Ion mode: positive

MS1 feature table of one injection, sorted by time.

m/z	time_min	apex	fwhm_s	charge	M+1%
548.501	17.40	8.5e1	6	-	-
770.818	17.40	6.5e1	9	-	-
639.518	17.40	3.6e1	4	-	-
557.448	17.40	3.0e1	5	-	-
537.891	17.40	2.7e1	4	-	-
186.139	17.40	2.4e1	4	-	-
479.411	17.40	2.1e1	5	-	-
393.291	17.40	2.1e1	7	-	-
352.346	17.41	8.3e1	4	-	-
546.479	17.41	7.2e1	25	-	-
627.536	17.41	5.6e1	5	-	-
671.595	17.41	5.6e1	6	-	-
585.479	17.41	4.6e1	4	-	-
626.541	17.41	4.5e1	4	-	-
514.515	17.41	4.1e1	12	-	-
746.714	17.41	4.0e1	6	-	-
739.661	17.41	3.0e1	6	-	-
584.475	17.41	3.0e1	4	-	-
945.796	17.41	2.2e1	5	-	-
526.513	17.42	8.9e1	42	-	-
510.485	17.42	7.5e1	24	-	-
704.663	17.42	7.4e1	10	-	-
496.468	17.42	6.3e1	23	-	-
584.583	17.42	5.8e1	4	-	-
598.599	17.42	4.8e1	5	-	-
482.456	17.42	4.2e1	6	-	-
517.434	17.42	3.0e1	5	-	-
680.673	17.43	7.9e1	6	-	-
702.842	17.43	6.9e1	25	-	-
700.638	17.43	6.8e1	7	-	-
677.652	17.43	5.8e1	8	-	-
611.613	17.43	5.2e1	5	-	-
722.717	17.43	3.1e1	3	-	-
740.663	17.43	3.0e1	5	-	-
687.437	17.43	2.5e1	2	-	-
603.533	17.44	8.4e1	18	-	-
575.506	17.44	6.8e1	22	-	-
597.596	17.44	5.8e1	16	-	-
326.334	17.44	5.3e1	3	-	-
777.550	17.44	4.4e1	3	-	-
481.427	17.44	2.8e1	5	-	-
687.625	17.45	5.5e1	4	-	-
569.555	17.45	4.7e1	7	-	-
654.661	17.45	3.5e1	4	-	-
519.445	17.45	3.4e1	5	-	-
764.717	17.45	2.9e1	4	-	-
385.277	17.45	2.0e1	4	-	-
615.539	17.45	6.6e1	6	-	-
718.688	17.45	6.4e1	7	-	-
613.520	17.45	5.2e1	3	-	-
478.421	17.45	3.3e1	5	-	-
355.272	17.45	3.2e1	5	-	-
774.732	17.45	2.3e1	4	-	-
313.231	17.45	2.0e1	6	-	-
812.773	17.45	1.9e1	7	-	-
690.655	17.46	8.5e1	5	-	-
611.600	17.46	6.2e1	9	-	-
539.518	17.46	5.5e1	9	-	-
758.705	17.46	4.4e1	7	-	-
585.487	17.46	4.3e1	2	-	-
686.427	17.46	4.1e1	14	-	-
1006.745	17.46	2.3e1	2	-	-
614.543	17.47	9.0e1	14	-	-
619.578	17.47	8.8e1	15	-	-
625.626	17.47	6.7e1	7	-	-
586.509	17.47	6.7e1	13	-	-
656.581	17.47	6.6e1	3	-	-
512.497	17.47	5.9e1	6	-	-
542.526	17.47	5.4e1	3	-	-
498.482	17.47	5.2e1	11	-	-
544.468	17.47	4.3e1	8	-	-
742.680	17.47	4.2e1	7	-	-
147.928	17.47	3.0e1	6	-	-
490.427	17.47	3.0e1	4	-	-
491.414	17.47	2.3e1	5	-	-
502.425	17.47	2.0e1	6	-	-
631.566	17.48	8.6e1	9	-	-
642.564	17.48	7.7e1	3	-	-
561.493	17.48	6.1e1	8	-	-
421.311	17.48	5.9e1	3	-	-
492.440	17.48	4.1e1	12	-	-
527.518	17.48	3.7e1	7	-	-
809.822	17.48	3.0e1	6	-	-
591.537	17.49	8.3e1	5	-	-
698.625	17.49	6.0e1	11	-	-
802.766	17.49	4.6e1	17	-	-
640.648	17.49	3.6e1	3	-	-
401.921	17.49	3.4e1	9	-	-
731.688	17.49	3.1e1	3	-	-
555.443	17.49	2.6e1	5	-	-
186.144	17.49	2.4e1	7	-	-
457.329	17.49	2.2e1	5	-	-
574.515	17.50	8.1e1	5	-	-
702.662	17.50	7.3e1	7	-	-
600.532	17.50	6.9e1	3	-	-
641.559	17.50	6.1e1	3	-	-
518.443	17.50	3.9e1	5	-	-
653.542	17.50	3.3e1	5	-	-
534.483	17.50	8.0e1	23	-	-
537.492	17.50	6.8e1	8	-	-
673.605	17.50	6.5e1	6	-	-
640.544	17.50	5.6e1	4	-	-
671.598	17.50	5.0e1	12	-	-
535.474	17.50	4.6e1	6	-	-
129.986	17.50	4.5e1	10	-	-
701.630	17.50	4.3e1	7	-	-
157.084	17.50	2.7e1	3	-	-
740.692	17.50	2.5e1	4	-	-
617.554	17.51	8.9e1	17	-	-
549.488	17.51	6.4e1	4	-	-
542.546	17.51	3.9e1	5	-	-
530.450	17.51	3.8e1	9	-	-
722.713	17.51	3.6e1	4	-	-
605.876	17.51	3.5e1	3	-	-
501.402	17.51	2.4e1	5	-	-
773.782	17.51	2.3e1	6	-	-
102.085	17.51	2.2e1	11	-	-
456.433	17.51	2.1e1	4	-	-
407.320	17.51	1.9e1	4	-	-
467.424	17.51	1.8e1	4	-	-
688.644	17.52	8.8e1	6	1	58
581.556	17.52	8.6e1	18	-	-
591.542	17.52	8.4e1	21	-	-
690.664	17.52	8.3e1	4	-	-
523.487	17.52	5.6e1	4	-	-
494.455	17.52	4.8e1	5	-	-
703.664	17.52	4.1e1	6	-	-
507.444	17.52	3.4e1	8	-	-
906.800	17.52	3.3e1	8	-	-
531.358	17.52	3.0e1	3	-	-
656.585	17.53	8.4e1	15	-	-
710.638	17.53	5.5e1	4	-	-
598.609	17.53	5.2e1	3	-	-
527.511	17.53	4.9e1	4	-	-
506.451	17.53	4.6e1	20	-	-
443.323	17.53	4.4e1	5	-	-
500.503	17.53	3.3e1	9	-	-
729.678	17.53	2.6e1	7	-	-
475.383	17.53	1.9e1	7	-	-
642.579	17.54	7.9e1	5	-	-
563.511	17.54	7.4e1	20	-	-
651.630	17.54	7.2e1	8	-	-
684.616	17.54	7.1e1	24	-	-
553.525	17.54	7.1e1	10	-	-
643.575	17.54	6.8e1	5	-	-
557.439	17.54	6.0e1	4	-	-
712.652	17.54	5.5e1	9	-	-
744.701	17.54	4.7e1	4	-	-
641.546	17.54	4.6e1	4	-	-
406.321	17.54	4.5e1	12	-	-
701.655	17.54	4.4e1	6	-	-
732.706	17.54	4.3e1	4	-	-
693.677	17.54	3.8e1	4	-	-
870.750	17.54	3.5e1	6	-	-
544.462	17.54	3.5e1	3	-	-
683.603	17.54	3.5e1	4	-	-
505.435	17.54	3.2e1	9	-	-
614.545	17.55	7.6e1	9	-	-
634.860	17.55	6.0e1	3	-	-
521.467	17.55	4.9e1	3	-	-
611.612	17.55	4.3e1	3	-	-
499.502	17.55	2.7e1	5	-	-
585.606	17.55	2.2e1	3	-	-
304.966	17.55	1.9e1	4	-	-
593.562	17.56	8.4e1	7	-	-
512.504	17.56	6.8e1	6	-	-
573.493	17.56	5.9e1	14	-	-
480.426	17.56	3.5e1	4	-	-
679.553	17.56	2.4e1	5	-	-
472.474	17.56	2.0e1	5	-	-
555.545	17.56	5.3e1	7	-	-
547.473	17.56	4.3e1	9	-	-
513.400	17.56	3.3e1	6	-	-
530.824	17.56	3.1e1	3	-	-
741.856	17.56	3.1e1	10	-	-
756.723	17.56	2.9e1	8	-	-
136.019	17.56	1.8e1	6	-	-
659.603	17.57	7.0e1	6	-	-
508.462	17.57	6.2e1	8	-	-
532.459	17.57	5.6e1	7	-	-
627.543	17.57	5.3e1	5	-	-
561.500	17.57	4.9e1	4	-	-
699.612	17.57	4.5e1	8	-	-
584.484	17.57	3.4e1	5	-	-
766.707	17.57	3.1e1	4	-	-
569.457	17.57	2.9e1	6	-	-
685.601	17.58	4.3e1	4	-	-
518.454	17.58	4.0e1	11	-	-
357.251	17.58	2.3e1	8	-	-
539.510	17.59	5.1e1	10	-	-
613.531	17.59	5.0e1	9	-	-
625.619	17.59	3.9e1	3	-	-
719.677	17.59	3.3e1	4	-	-
517.433	17.59	3.0e1	7	-	-
490.416	17.59	2.7e1	4	-	-
663.621	17.60	5.8e1	3	-	-
100.108	17.60	4.5e1	3	-	-
627.529	17.60	4.4e1	8	-	-
748.738	17.60	3.3e1	5	-	-
447.887	17.60	2.4e1	5	-	-
171.180	17.61	8.8e1	3	-	-
734.741	17.61	7.9e1	5	1	37
643.570	17.61	6.7e1	6	-	-
629.556	17.61	6.0e1	6	-	-
802.753	17.61	5.4e1	5	-	-
541.525	17.61	4.6e1	7	-	-
732.713	17.61	4.5e1	5	-	-
186.141	17.61	3.0e1	5	-	-
462.844	17.61	2.3e1	14	-	-
313.220	17.61	1.9e1	5	-	-
674.635	17.61	8.3e1	3	-	-
129.983	17.61	3.9e1	12	-	-
688.634	17.62	7.6e1	6	-	-
666.658	17.62	6.5e1	4	-	-
1111.739	17.62	1.8e1	2	-	-
551.510	17.63	6.3e1	7	-	-
521.459	17.63	4.6e1	4	-	-
666.793	17.63	4.4e1	6	-	-
1074.732	17.63	4.2e1	4	-	-
493.440	17.63	2.1e1	7	-	-
673.612	17.64	4.9e1	2	-	-
537.892	17.64	4.3e1	7	-	-
468.086	17.64	3.7e1	2	-	-
429.294	17.64	2.2e1	4	-	-
516.431	17.64	2.2e1	5	-	-
499.881	17.64	2.1e1	5	-	-
651.835	17.64	1.9e1	5	-	-
870.762	17.65	5.3e1	6	-	-
938.748	17.65	4.7e1	15	1	50
653.538	17.65	3.7e1	7	-	-
494.450	17.65	3.4e1	3	-	-
478.414	17.65	3.0e1	6	-	-
1013.806	17.65	3.0e1	4	-	-
855.804	17.65	1.8e1	3	-	-
630.577	17.66	9.0e1	6	-	-
684.619	17.66	4.3e1	3	-	-
523.479	17.66	4.3e1	3	-	-
1006.726	17.66	3.8e1	10	-	-
713.628	17.66	3.1e1	4	-	-
598.815	17.66	2.4e1	3	-	-
1110.754	17.67	8.8e1	8	-	-
469.915	17.67	6.1e1	5	-	-
677.646	17.67	5.5e1	5	-	-
728.679	17.67	5.4e1	7	-	-
1314.721	17.67	4.2e1	10	-	-
1142.702	17.67	3.9e1	5	-	-
1210.690	17.67	3.8e1	4	-	-
528.529	17.67	3.0e1	3	-	-
294.933	17.67	2.6e1	9	-	-
708.481	17.67	1.8e1	9	-	-
633.581	17.67	8.7e1	6	-	-
802.761	17.67	6.2e1	3	-	-
611.589	17.67	5.1e1	6	-	-
605.877	17.67	4.3e1	8	-	-
877.824	17.67	4.2e1	11	-	-
518.442	17.67	3.5e1	6	-	-
1450.660	17.67	3.2e1	7	-	-
749.739	17.67	2.1e1	8	-	-
619.559	17.68	7.9e1	5	-	-
1178.741	17.68	7.2e1	8	-	-
1246.720	17.68	6.5e1	7	-	-
668.582	17.68	4.6e1	8	-	-
685.620	17.68	4.2e1	5	-	-
703.659	17.68	4.1e1	6	-	-
555.557	17.68	3.4e1	5	-	-
1142.681	17.68	3.4e1	5	-	-
1013.795	17.68	3.3e1	8	-	-
443.317	17.68	2.6e1	10	-	-
784.714	17.68	2.3e1	5	-	-
876.779	17.68	2.0e1	4	-	-
764.495	17.68	2.0e1	11	-	-
964.749	17.68	1.8e1	4	-	-
690.648	17.69	8.0e1	10	-	-
560.493	17.69	7.8e1	7	-	-
617.555	17.69	7.1e1	2	-	-
677.639	17.69	6.3e1	5	-	-
720.696	17.69	5.5e1	5	-	-
698.638	17.69	5.5e1	18	-	-
809.822	17.69	5.1e1	7	-	-
693.670	17.69	5.0e1	5	-	-
561.494	17.69	4.9e1	4	-	-
542.544	17.69	4.1e1	6	-	-
421.319	17.69	3.6e1	4	-	-
786.801	17.69	3.6e1	3	-	-
431.902	17.69	3.0e1	6	-	-
666.809	17.69	2.9e1	5	-	-
701.651	17.69	2.8e1	4	-	-
529.421	17.69	2.0e1	4	-	-
1217.776	17.69	1.9e1	6	-	-
704.680	17.70	7.2e1	12	-	-
741.858	17.70	5.8e1	10	-	-
558.484	17.70	4.4e1	6	-	-
945.803	17.70	4.3e1	7	-	-
242.916	17.70	2.8e1	10	-	-
763.500	17.70	1.8e1	5	-	-
669.583	17.71	6.3e1	15	-	-
522.485	17.71	6.2e1	6	-	-
700.635	17.71	6.2e1	11	-	-
541.536	17.71	5.2e1	6	-	-
507.446	17.71	3.7e1	6	-	-
1074.696	17.71	2.9e1	5	-	-
766.687	17.71	2.8e1	6	-	-
756.695	17.71	2.3e1	4	-	-
105.949	17.71	2.0e1	3	-	-
557.557	17.71	1.8e1	6	-	-
680.662	17.72	7.2e1	4	-	-
561.484	17.72	6.0e1	4	-	-
520.460	17.72	5.2e1	5	-	-
744.695	17.72	4.3e1	5	-	-
598.506	17.72	4.2e1	11	-	-
401.928	17.72	4.1e1	14	-	-
585.480	17.72	4.0e1	4	-	-
500.498	17.72	2.5e1	7	-	-
692.667	17.72	8.6e1	9	-	-
633.592	17.72	8.3e1	4	-	-
565.523	17.72	7.1e1	8	-	-
469.909	17.72	6.1e1	27	-	-
572.495	17.72	5.6e1	7	-	-
870.746	17.72	3.9e1	6	-	-
731.677	17.72	3.7e1	7	-	-
839.805	17.72	3.0e1	6	-	-
470.449	17.72	2.0e1	7	-	-
666.646	17.73	8.8e1	8	-	-
603.543	17.73	7.8e1	10	-	-
672.608	17.73	7.6e1	5	-	-
609.583	17.73	7.5e1	6	-	-
670.604	17.73	7.3e1	7	-	-
641.547	17.73	6.1e1	6	-	-
537.500	17.73	5.4e1	7	-	-
673.858	17.73	4.4e1	3	-	-
938.732	17.73	4.1e1	7	-	-
877.809	17.73	3.7e1	3	-	-
338.329	17.73	3.2e1	4	-	-
681.574	17.73	3.2e1	6	-	-
649.612	17.74	8.3e1	15	-	-
612.608	17.74	6.8e1	4	-	-
671.596	17.74	5.7e1	5	-	-
549.497	17.74	5.6e1	9	-	-
802.771	17.74	5.0e1	5	-	-
717.682	17.74	4.8e1	6	-	-
559.470	17.74	4.7e1	3	-	-
532.470	17.74	4.3e1	4	-	-
694.478	17.74	4.0e1	5	-	-
584.486	17.74	3.3e1	5	-	-
560.499	17.75	8.2e1	5	-	-
567.546	17.75	8.0e1	18	-	-
589.516	17.75	8.0e1	10	-	-
688.647	17.75	7.4e1	7	-	-
684.610	17.75	6.6e1	5	-	-
675.619	17.75	6.2e1	4	-	-
573.487	17.75	6.0e1	6	-	-
712.653	17.75	5.5e1	11	-	-
746.692	17.75	3.9e1	7	-	-
545.465	17.75	3.6e1	6	-	-
401.920	17.75	2.9e1	4	-	-
760.765	17.75	2.8e1	5	-	-
577.530	17.76	7.1e1	7	-	-
613.510	17.76	5.3e1	6	-	-
691.663	17.76	5.0e1	4	-	-
544.473	17.76	3.9e1	3	-	-
495.448	17.76	2.8e1	4	-	-
517.433	17.76	2.5e1	7	-	-
505.427	17.76	2.5e1	4	-	-
556.454	17.76	2.5e1	5	-	-
393.296	17.76	2.1e1	4	-	-
565.534	17.77	7.9e1	3	-	-
617.558	17.77	7.7e1	3	-	-
661.605	17.77	7.7e1	4	-	-
665.638	17.77	7.6e1	6	-	-
656.595	17.77	7.4e1	3	-	-
645.586	17.77	7.2e1	6	-	-
510.484	17.77	6.2e1	9	-	-
508.468	17.77	5.7e1	7	-	-
714.649	17.77	5.0e1	6	-	-
585.497	17.77	4.4e1	4	-	-
521.465	17.77	3.9e1	5	-	-
493.432	17.77	2.6e1	3	-	-
466.426	17.77	2.6e1	5	-	-
513.497	17.77	2.1e1	5	-	-
658.594	17.77	9.0e1	6	-	-
540.524	17.77	8.8e1	5	-	-
534.481	17.77	7.7e1	7	-	-
586.512	17.77	6.7e1	4	-	-
684.626	17.77	6.4e1	4	-	-
551.517	17.77	6.3e1	6	-	-
539.516	17.77	5.1e1	5	-	-
518.452	17.77	4.7e1	3	-	-
685.422	17.77	4.3e1	4	-	-
525.496	17.77	4.2e1	3	-	-
557.451	17.77	4.0e1	5	-	-
653.544	17.77	3.9e1	5	-	-
705.677	17.77	3.8e1	6	-	-
498.485	17.77	3.6e1	4	-	-
492.433	17.77	3.1e1	6	-	-
707.702	17.77	3.1e1	4	-	-
721.591	17.77	2.9e1	3	-	-
643.565	17.78	5.8e1	6	-	-
486.484	17.78	2.0e1	9	-	-
105.952	17.79	3.1e1	5	-	-
313.268	17.82	5.1e1	4	-	-
